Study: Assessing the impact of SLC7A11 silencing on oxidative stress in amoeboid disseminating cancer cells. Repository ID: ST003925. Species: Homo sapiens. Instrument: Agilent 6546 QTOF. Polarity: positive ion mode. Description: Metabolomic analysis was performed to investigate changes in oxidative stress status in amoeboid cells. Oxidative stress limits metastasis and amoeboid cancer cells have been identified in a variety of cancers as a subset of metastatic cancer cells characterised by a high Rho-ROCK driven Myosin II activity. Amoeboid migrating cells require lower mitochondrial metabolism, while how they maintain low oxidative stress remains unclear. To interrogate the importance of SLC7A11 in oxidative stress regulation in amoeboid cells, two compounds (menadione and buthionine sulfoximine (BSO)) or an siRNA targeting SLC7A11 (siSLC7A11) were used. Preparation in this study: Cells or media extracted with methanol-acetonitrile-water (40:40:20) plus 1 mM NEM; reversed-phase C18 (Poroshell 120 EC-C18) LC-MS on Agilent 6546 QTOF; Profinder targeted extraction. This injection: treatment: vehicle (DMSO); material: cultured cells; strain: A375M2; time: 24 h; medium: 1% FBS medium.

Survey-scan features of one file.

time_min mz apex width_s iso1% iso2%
15.11 288.286 1.6e4 6 29 -
15.11 501.192 1.1e4 9 32 -
15.11 343.292 1.1e4 6 25 -
15.11 316.281 6.7e3 4 - -
15.11 395.162 6.1e3 21 - -
15.13 469.178 1.6e4 7 42 -
15.13 240.229 9.7e3 7 - -
15.13 519.143 9.1e3 6 - -
15.13 270.073 6.2e3 8 - -
15.13 338.263 5.9e3 5 - -
15.16 220.932 7.4e3 124 - -
15.18 509.096 8.4e3 6 - -
15.18 244.261 8.1e3 6 - -
15.19 539.147 1.5e4 6 20 -
15.19 323.301 1.0e4 4 - -
15.19 1037.574 8.8e3 7 71 -
15.19 1023.359 8.8e3 6 47 -
15.19 341.312 7.0e3 4 - -
15.19 1024.359 5.6e3 5 - -
15.21 483.149 5.6e3 13 - -
15.23 472.189 9.7e3 14 - -
15.23 359.237 6.4e3 8 - -
15.23 339.174 5.6e3 8 - -
15.24 339.131 8.6e3 7 - -
15.24 451.226 6.3e3 7 - -
15.26 317.149 6.1e3 6 - -
15.28 353.385 9.4e3 11 20 -
15.31 250.175 1.5e4 10 15 -
15.34 397.179 2.7e4 13 22 -
15.34 466.236 1.8e4 6 29 -
15.34 733.274 9.4e3 7 48 -
15.34 485.230 7.0e3 9 - -
15.36 200.235 7.6e3 5 - -
15.36 310.268 7.3e3 5 - -
15.36 332.328 6.5e3 11 - -
15.39 441.204 1.7e4 7 28 -
15.39 414.328 1.7e4 6 29 -
15.39 244.261 1.5e4 6 22 -
15.39 254.245 8.0e3 6 - -
15.39 425.168 7.3e3 6 - -
15.41 245.125 8.5e3 6 - -
15.43 327.128 2.7e4 6 16 -
15.43 227.123 9.5e3 7 - -
15.44 353.153 7.8e3 6 - -
15.44 169.095 6.1e3 5 - -
15.46 293.144 2.6e4 6 18 -
15.46 471.215 1.3e4 23 - -
15.46 271.162 8.7e3 7 - -
15.48 301.072 1.6e4 6 28 -
15.48 279.090 5.8e3 6 - -
15.49 320.200 1.2e4 6 33 -
15.49 926.305 5.4e3 5 - -
15.53 426.159 1.7e4 6 29 -
15.59 310.268 9.1e3 5 - -
15.61 288.287 3.5e4 5 22 -
15.61 475.388 6.4e3 6 - -
15.63 1162.622 3.1e4 8 71 30
15.63 390.333 7.4e3 6 - -
15.64 626.239 2.3e4 11 38 -
15.64 1178.614 1.3e4 11 75 42
15.64 829.269 7.9e3 8 44 -
15.64 765.299 6.1e3 10 54 -
15.66 1038.494 2.0e4 10 59 20
15.66 1076.400 9.9e3 6 93 37
15.68 453.072 3.3e4 6 26 8
15.68 211.142 1.1e4 6 - -
15.68 367.133 9.2e3 7 - -
15.68 1078.305 6.9e3 5 71 44
15.68 1076.415 6.5e3 8 - -
15.73 547.238 1.1e4 6 35 -
15.73 628.340 9.3e3 5 43 -
15.73 332.597 8.2e3 12 - -
15.73 539.147 5.3e3 7 - -
15.76 381.184 3.4e4 7 18 -
15.76 773.267 2.8e4 7 41 15
15.76 1039.507 6.2e3 6 - -
15.79 228.266 1.3e4 6 - -
15.79 387.318 9.5e3 5 26 -
15.81 451.168 2.0e4 14 31 -
15.81 387.137 1.2e4 7 - -
15.81 228.241 7.4e3 5 - -
15.81 140.000 5.9e3 87 - -
15.83 467.142 1.6e4 9 - -
15.85 207.030 1.7e4 7 - -
15.85 280.261 1.2e4 6 - -
15.85 223.061 1.1e4 6 - -
15.85 469.178 8.1e3 8 - -
15.85 273.100 7.1e3 8 - -
15.85 188.969 5.5e3 6 - -
15.91 611.241 2.4e4 8 35 16
15.91 789.242 7.5e3 7 53 -
15.91 627.214 7.0e3 7 41 -
15.93 270.276 1.2e4 6 - -
15.93 277.138 6.6e3 8 - -
15.95 467.151 3.4e4 5 31 -
15.96 555.363 5.9e3 13 - -
15.96 453.205 5.6e3 30 - -
15.98 102.090 1.2e4 8 - -
15.98 118.085 7.1e3 84 - -
15.98 294.237 5.5e3 8 - -
16.00 272.255 1.3e4 8 21 -
16.01 389.180 8.5e3 6 - -
16.03 402.317 1.6e4 5 30 -
16.03 563.371 1.4e4 14 42 -
16.03 363.294 6.4e3 7 - -
16.05 326.375 1.8e4 10 30 -
16.05 1162.622 1.4e4 9 65 41
16.05 341.385 1.3e4 24 36 -
16.05 1038.494 1.3e4 7 70 29
16.05 296.180 7.5e3 6 - -
16.06 273.107 1.6e4 8 23 -
16.08 1051.788 6.9e3 23 - -
16.11 410.370 2.1e4 5 23 -
16.11 551.206 6.5e3 7 34 -
16.13 278.253 6.7e3 19 - -
16.13 555.374 6.1e3 22 - -
16.16 309.082 9.1e3 7 - -
16.18 751.287 8.2e3 7 38 -
16.18 1287.667 6.3e3 14 66 32
16.20 277.250 2.4e4 23 - -
16.20 288.919 6.1e3 156 - -
16.21 469.179 7.5e3 7 - -
16.23 270.277 2.5e4 6 27 -
16.23 538.247 1.5e4 7 32 -
16.23 626.239 6.9e3 24 38 -
16.25 380.323 1.3e4 5 - -
16.26 455.221 2.3e4 9 - -
16.26 271.185 1.8e4 9 16 -
16.26 283.272 6.3e3 6 - -
16.26 249.154 5.8e3 184 - -
16.26 381.327 5.7e3 5 - -
16.28 486.162 2.0e4 7 28 -
16.28 317.150 1.6e4 7 14 -
16.30 342.370 1.4e4 5 - -
16.30 1163.540 7.6e3 6 72 30
16.30 417.279 5.8e3 13 - -
16.31 396.209 5.9e3 5 - -
16.31 456.224 5.4e3 15 40 -
16.33 522.350 2.8e4 27 41 -
16.33 544.332 2.4e4 27 38 -
16.35 340.354 1.4e4 6 24 -
16.35 310.156 8.1e3 7 - -
16.35 348.323 5.8e3 5 - -
16.35 302.303 5.4e3 6 - -
16.38 390.305 3.3e4 5 31 5
16.38 351.296 8.6e3 7 - -
16.38 353.147 7.8e3 7 - -
16.38 338.126 7.7e3 14 38 -
16.38 228.266 6.7e3 7 - -
16.38 329.313 5.5e3 7 - -
16.40 374.159 6.0e3 7 - -
16.40 313.318 5.7e3 9 - -
16.40 331.166 5.4e3 6 - -
16.41 339.151 2.1e4 7 26 -
16.41 277.177 1.6e4 7 20 -
16.41 262.141 7.2e3 7 - -
16.41 333.134 6.9e3 8 - -
16.43 342.370 1.5e4 6 34 -
16.43 244.261 8.5e3 6 - -
16.46 357.185 1.3e4 6 - -
16.46 133.063 7.0e3 7 - -
16.46 555.392 6.3e3 26 - -
16.46 297.130 5.8e3 7 - -
16.48 664.194 1.4e4 6 36 17
16.48 469.158 1.1e4 8 27 -
16.50 301.253 6.9e3 8 - -
16.51 409.143 8.4e3 14 - -
16.55 489.159 6.3e3 6 - -
16.56 316.318 6.8e3 5 - -
16.58 282.276 6.5e3 8 - -
16.60 419.237 9.0e3 8 25 -
16.61 342.370 1.7e4 6 27 -
16.61 474.256 6.4e3 5 - -
16.61 475.322 6.4e3 10 37 -
16.61 435.209 5.9e3 9 - -
16.63 489.298 6.7e3 15 41 -
16.63 1038.494 6.7e3 9 54 -
16.65 340.354 1.5e4 6 - -
16.66 323.303 5.5e3 6 - -
16.68 555.364 1.1e4 39 - -
16.70 769.297 2.3e4 9 41 16
16.70 524.366 1.7e4 48 - -
16.70 447.122 1.1e4 6 18 -
16.70 785.271 6.2e3 10 54 -
16.71 388.090 1.4e4 6 26 -
16.71 762.390 1.1e4 6 55 19
16.71 555.384 9.0e3 47 - -
16.71 348.323 7.5e3 6 - -
16.71 886.519 7.0e3 6 77 -
16.71 429.075 7.0e3 7 - -
16.75 299.180 9.9e3 6 - -
16.75 628.196 6.1e3 7 36 -
16.76 546.348 1.4e4 57 - -
16.78 340.354 1.7e4 6 35 -
16.78 1163.541 6.6e3 25 - -
16.78 335.216 6.3e3 21 26 -
16.78 267.277 5.8e3 6 - -
16.80 316.318 2.5e4 5 19 -
16.80 619.194 7.3e3 8 34 -
16.81 282.276 2.6e4 6 21 -
16.81 300.287 7.4e3 6 - -
16.81 445.179 7.2e3 14 27 -
16.83 228.266 6.1e3 6 - -
16.83 525.369 6.0e3 47 - -
16.85 419.156 3.4e4 5 20 -
16.85 209.115 2.0e4 7 23 -
16.85 898.315 1.3e4 19 64 21
16.85 383.179 1.0e4 9 25 -
16.85 293.067 7.2e3 7 - -
16.85 1068.786 5.8e3 12 52 -
16.86 255.120 2.9e4 7 23 -
16.86 237.110 2.3e4 6 12 -
16.86 232.110 1.2e4 7 - -
16.86 349.132 9.2e3 8 30 -
16.86 293.171 5.8e3 7 - -
16.88 1051.791 1.6e4 50 - -
16.88 423.132 5.4e3 8 - -
16.90 515.278 2.4e4 21 33 9
16.90 403.195 2.3e4 8 27 -
16.90 342.370 2.1e4 5 33 -
16.90 439.204 7.8e3 6 27 -
16.90 290.282 5.8e3 6 - -
16.91 1067.785 8.9e3 28 48 -
16.93 1164.545 5.4e3 26 - -
16.95 1053.792 6.4e3 28 35 -
16.96 374.323 2.3e4 6 29 -
16.96 340.354 2.1e4 5 30 -
16.96 555.365 1.2e4 23 37 -
16.96 555.391 8.9e3 24 - -
16.96 385.159 6.4e3 6 - -
16.98 587.298 9.5e3 17 37 -
16.98 469.157 8.5e3 6 - -
17.00 453.184 3.1e4 6 28 8
17.00 554.368 2.6e4 12 37 16
17.00 519.170 7.6e3 6 - -
17.01 365.311 2.2e4 5 19 -
17.01 789.242 1.8e4 8 43 24
17.01 277.175 1.0e4 9 - -
17.01 493.371 1.0e4 10 34 -
17.01 316.318 8.8e3 5 - -
17.01 343.329 8.7e3 6 - -
17.05 449.145 1.6e4 6 36 -
17.05 456.195 9.9e3 12 - -
17.05 372.308 7.8e3 6 - -
17.05 371.324 7.2e3 8 32 -
17.05 393.305 7.0e3 7 - -
17.05 537.204 6.4e3 7 - -
17.11 513.262 9.5e3 14 36 -
17.11 416.348 5.5e3 7 34 -
17.13 258.277 1.8e4 5 19 -
17.15 380.253 1.6e4 7 22 -
17.15 264.266 1.4e4 6 25 -
17.15 402.234 1.4e4 7 22 -
17.15 1052.794 1.1e4 52 - -
17.15 431.237 7.0e3 28 - -
17.16 819.510 1.1e4 17 50 -
17.16 943.670 7.7e3 3 - -
17.16 514.142 5.5e3 12 - -
17.18 319.055 2.1e4 7 - -
17.18 569.359 1.8e4 67 42 -
17.18 943.654 9.8e3 25 61 36
17.18 116.088 6.8e3 25 - -
17.20 774.273 9.0e3 6 35 -
17.21 507.194 1.2e4 8 38 -
17.23 256.298 8.8e3 6 - -
17.25 342.370 3.2e4 5 34 -
17.26 119.084 2.3e4 7 - -
17.26 460.265 2.0e4 7 28 -
17.26 967.582 1.4e4 9 62 27
17.26 135.079 9.6e3 6 - -
17.26 256.261 8.6e3 33 - -
17.26 499.159 5.4e3 7 - -
17.28 281.136 8.4e3 7 - -
17.28 432.236 5.8e3 8 - -
17.30 293.293 8.1e3 5 - -
17.30 400.338 7.7e3 6 - -
17.31 105.953 5.4e3 129 - -
17.33 475.321 1.1e4 25 - -
17.33 359.143 1.1e4 7 - -
17.33 391.327 7.9e3 6 - -
17.33 305.169 7.1e3 9 23 -
17.35 806.562 6.0e3 16 - -
17.36 340.354 3.0e4 6 30 -
17.36 1053.805 6.1e3 8 - -
17.38 617.243 1.5e4 9 50 -
17.38 329.133 1.2e4 7 - -
17.38 429.184 6.8e3 42 - -
17.38 327.175 6.3e3 6 - -
17.40 410.370 6.4e3 8 31 -
17.41 395.164 2.8e4 15 24 -
17.41 409.339 1.3e4 7 38 -
17.41 570.361 7.7e3 51 - -
17.41 251.124 6.1e3 9 - -
17.43 482.356 1.5e4 26 - -
17.43 393.148 1.1e4 7 - -
17.43 113.058 6.1e3 8 - -
17.45 433.338 1.3e4 6 34 -
17.45 103.954 1.0e4 196 - -
17.46 339.117 3.4e4 6 16 9
17.46 241.141 1.9e4 7 15 -
17.46 135.079 1.5e4 6 - -
17.46 269.136 1.3e4 7 17 -
17.46 555.387 1.2e4 19 - -
17.46 163.074 1.0e4 6 - -
17.46 339.151 9.2e3 6 - -
17.46 209.115 8.7e3 7 - -
17.46 355.278 6.0e3 31 - -
17.48 107.084 1.4e4 7 - -
17.48 331.166 1.3e4 7 28 -
17.48 504.338 1.2e4 29 38 -
17.48 181.120 1.1e4 6 - -
17.48 408.290 5.6e3 9 - -
17.50 104.106 2.4e4 26 - -
17.50 555.376 1.1e4 5 37 -
17.50 359.143 5.7e3 6 - -
17.51 490.286 1.5e4 8 41 -
17.51 468.304 1.4e4 8 38 -
17.51 425.153 5.6e3 11 - -
17.53 321.128 3.3e4 7 20 -
17.53 409.180 2.4e4 11 27 -
17.53 417.140 1.9e4 7 27 -
17.55 325.093 6.7e3 6 - -
17.56 963.496 1.2e4 7 57 30
17.56 335.216 7.6e3 14 32 -
17.56 351.175 7.5e3 7 - -
17.56 547.340 6.4e3 15 34 -
17.58 493.242 7.9e3 7 59 -
17.60 194.116 1.0e4 7 - -
17.60 343.148 9.2e3 8 30 -
17.61 305.281 1.1e4 46 - -
17.61 471.229 5.7e3 6 53 -
17.63 307.073 1.0e4 7 26 -
17.63 285.092 5.9e3 7 - -
17.65 449.145 8.6e3 6 - -
17.65 426.354 6.7e3 5 - -
17.65 319.316 5.6e3 4 - -
17.66 789.418 1.6e4 7 56 25
17.66 647.386 1.4e4 9 48 17
17.66 827.462 1.4e4 8 72 19
17.66 318.313 1.4e4 6 - -
17.66 913.546 9.8e3 6 64 29
17.66 235.130 8.6e3 8 - -
17.66 355.299 6.8e3 7 - -
17.66 377.163 6.2e3 7 - -
17.66 951.590 5.4e3 6 53 -
17.68 771.513 7.4e3 7 42 -
17.68 415.118 5.7e3 7 - -
17.70 281.292 1.6e4 6 21 -
17.70 427.169 8.1e3 18 22 -
17.70 371.143 7.2e3 12 - -
17.71 379.163 6.8e3 5 - -
17.71 725.550 6.5e3 36 - -
17.75 249.108 1.1e4 7 - -
17.75 307.222 6.1e3 11 35 -
17.75 516.302 5.7e3 6 - -
17.76 451.190 1.3e4 7 34 -
17.76 299.099 9.6e3 7 - -
17.78 342.370 1.3e4 6 37 -
17.78 423.195 1.0e4 6 25 -
17.78 317.103 6.8e3 65 - -
17.80 539.206 2.0e4 6 29 12
17.80 315.154 1.3e4 7 26 -
17.80 310.233 8.9e3 8 - -
17.81 700.505 6.4e3 7 42 -
17.83 682.351 6.9e3 5 41 -
17.85 407.164 1.7e4 7 19 -
17.85 417.278 6.4e3 8 - -
17.86 332.328 7.6e3 6 - -
17.86 373.253 6.9e3 7 - -
17.88 329.227 7.7e3 7 - -
17.88 285.201 6.1e3 8 - -
17.90 944.658 1.3e4 71 - -
17.91 820.513 1.9e4 61 - -
17.93 583.267 6.9e3 8 41 -
17.95 609.330 5.8e3 5 - -
17.96 437.190 3.1e4 7 27 8
17.96 819.510 3.1e4 62 - -
17.96 453.164 1.5e4 7 26 -
17.96 337.232 1.0e4 9 31 -
17.96 827.462 8.1e3 9 45 -
17.98 943.655 2.0e4 106 - -
17.98 507.215 6.0e3 18 38 -
18.00 963.496 2.2e4 7 59 20
18.00 555.385 1.4e4 32 - -
18.00 475.233 7.8e3 73 - -
18.00 457.149 7.7e3 7 32 -
18.00 572.328 5.3e3 16 - -
18.01 821.513 8.7e3 41 - -
18.01 493.242 8.3e3 7 68 -
18.01 300.287 6.0e3 8 - -
18.03 425.284 6.6e3 10 - -
18.05 381.258 1.1e4 16 31 -
18.05 385.339 1.0e4 6 30 -
18.05 249.180 5.9e3 8 - -
18.06 525.226 3.5e4 13 32 9
18.06 539.241 2.2e4 7 32 10
18.06 935.439 5.7e3 7 76 -
18.06 471.230 5.6e3 6 - -
18.08 555.366 1.6e4 48 - -
18.08 268.298 7.1e3 5 - -
